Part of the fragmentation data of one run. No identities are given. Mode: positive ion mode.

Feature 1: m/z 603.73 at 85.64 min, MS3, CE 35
266.419 100
265.170 74
585.634 63
321.132 59
323.437 59
511.917 51
247.449 47
529.799 46
193.136 26
420.995 25

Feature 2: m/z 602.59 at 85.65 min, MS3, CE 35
319.291 100
177.129 95
264.422 90
203.374 72
238.481 69
359.428 57
266.399 54
221.076 47
249.548 45
263.165 37

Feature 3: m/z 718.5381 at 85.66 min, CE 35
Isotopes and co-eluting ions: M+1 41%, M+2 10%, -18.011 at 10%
577.659 100
576.716 16

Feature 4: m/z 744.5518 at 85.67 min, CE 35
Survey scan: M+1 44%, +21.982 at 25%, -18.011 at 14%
604.603 100
603.623 22

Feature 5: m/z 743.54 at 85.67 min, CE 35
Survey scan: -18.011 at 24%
602.605 100
601.460 8

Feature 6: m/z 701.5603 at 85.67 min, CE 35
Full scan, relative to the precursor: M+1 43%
364.347 100
365.406 26
683.640 18
337.282 14
576.707 9
684.392 6
575.625 6
682.521 3

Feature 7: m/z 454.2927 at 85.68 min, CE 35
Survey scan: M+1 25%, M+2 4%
436.191 100
437.274 70
313.313 45
314.319 25
393.173 4

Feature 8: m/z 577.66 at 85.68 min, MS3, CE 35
265.247 100
239.123 32
503.598 31
237.297 24
321.403 14
249.166 11
339.565 11
247.302 9
293.266 8
267.359 7

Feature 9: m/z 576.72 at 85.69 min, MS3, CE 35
265.317 100
485.901 44
247.202 35
302.497 27
340.475 21
237.087 21
503.672 17
336.157 15
502.711 14
238.915 10

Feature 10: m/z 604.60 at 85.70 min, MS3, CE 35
265.107 100
340.328 97
266.185 66
432.685 59
529.904 56
530.897 40
338.487 31
321.204 12
322.465 10
248.550 8

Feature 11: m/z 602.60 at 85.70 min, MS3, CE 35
265.309 100
266.240 55
264.222 39
335.383 32
250.131 26
340.171 25
317.316 20
319.371 17
263.380 17
400.584 16

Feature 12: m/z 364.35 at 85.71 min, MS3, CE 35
266.488 100
241.766 12

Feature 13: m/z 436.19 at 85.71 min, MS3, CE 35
393.202 100
418.222 11
282.295 8

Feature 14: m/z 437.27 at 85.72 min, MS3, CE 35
394.182 100
393.207 26
419.383 18
324.410 16
401.047 5
282.710 3
314.365 3

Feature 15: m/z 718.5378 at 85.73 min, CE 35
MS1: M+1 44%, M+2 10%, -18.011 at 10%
577.592 100

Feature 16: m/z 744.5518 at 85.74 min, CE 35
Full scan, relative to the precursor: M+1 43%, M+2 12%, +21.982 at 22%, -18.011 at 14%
603.607 100

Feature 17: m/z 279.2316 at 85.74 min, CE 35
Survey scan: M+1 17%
261.234 100
243.255 47
223.193 20
123.057 19
209.133 18
109.009 16
178.988 16
136.982 15
151.082 12
183.021 12

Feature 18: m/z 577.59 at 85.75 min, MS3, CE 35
265.285 100
239.111 71
237.272 58
503.437 38
267.277 36
313.296 19
247.122 19
521.392 18
219.380 16
391.706 14

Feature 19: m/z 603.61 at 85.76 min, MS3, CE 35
265.223 100
339.263 57
529.611 29
247.092 27
321.485 17
248.085 8
241.237 8
176.966 7
209.041 7
236.264 6

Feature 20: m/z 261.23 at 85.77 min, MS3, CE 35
243.169 100
187.302 17
133.121 13
159.021 12
173.024 7
175.223 7
148.971 6
145.054 5
177.014 4
163.142 3

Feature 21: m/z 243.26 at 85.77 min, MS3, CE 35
173.070 100
187.172 64
201.230 43
133.081 42
144.896 28
159.109 27
215.056 22
147.162 22
92.816 10
175.224 10

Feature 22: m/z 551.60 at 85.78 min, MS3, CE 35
239.314 100
211.269 62
523.685 16
286.497 16
165.016 14
267.061 13
345.594 11

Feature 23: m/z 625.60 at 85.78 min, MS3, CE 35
341.478 100
409.938 10
463.427 6
339.339 3

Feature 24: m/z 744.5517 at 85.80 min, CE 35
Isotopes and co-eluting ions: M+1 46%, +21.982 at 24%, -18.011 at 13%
603.676 100
603.055 11

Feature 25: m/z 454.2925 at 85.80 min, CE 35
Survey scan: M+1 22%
436.164 100
313.278 38
393.277 3

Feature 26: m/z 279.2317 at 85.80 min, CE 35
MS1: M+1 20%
261.267 100
243.283 40
123.015 26
223.167 24
165.085 16
151.055 15
109.056 15
95.021 15
195.159 14
209.249 12

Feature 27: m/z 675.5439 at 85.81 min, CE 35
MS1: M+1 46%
657.494 100
655.798 12
587.555 11
524.592 8
559.620 7
336.390 6
391.385 5

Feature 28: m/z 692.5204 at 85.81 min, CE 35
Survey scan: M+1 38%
551.476 100

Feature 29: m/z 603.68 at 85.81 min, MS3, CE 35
265.328 100
339.286 24
247.345 17
245.201 13
321.349 13
529.551 11
511.903 6
323.553 5
229.513 4
337.542 4

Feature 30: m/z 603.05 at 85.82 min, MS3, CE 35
265.339 100
321.417 24
247.304 19
339.632 11
285.194 7
529.555 7
266.346 6
182.072 3

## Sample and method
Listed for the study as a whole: food metagenome, blank sample
Mass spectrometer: LTQ-FT (Thermo Fisher Scientific)
This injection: food: Cheeses (processed); organism: food metagenome
Data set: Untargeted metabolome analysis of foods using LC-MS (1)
